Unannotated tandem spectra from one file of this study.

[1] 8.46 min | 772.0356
74.0151 ... 75
75.0229 ... 149
110.9995 ... 183
112.9966 ... 64
139.0056 ... 159
141.0027 ... 54
145.9684 ... 999
146.9717 ... 67
147.9654 ... 586
149.9625 ... 122
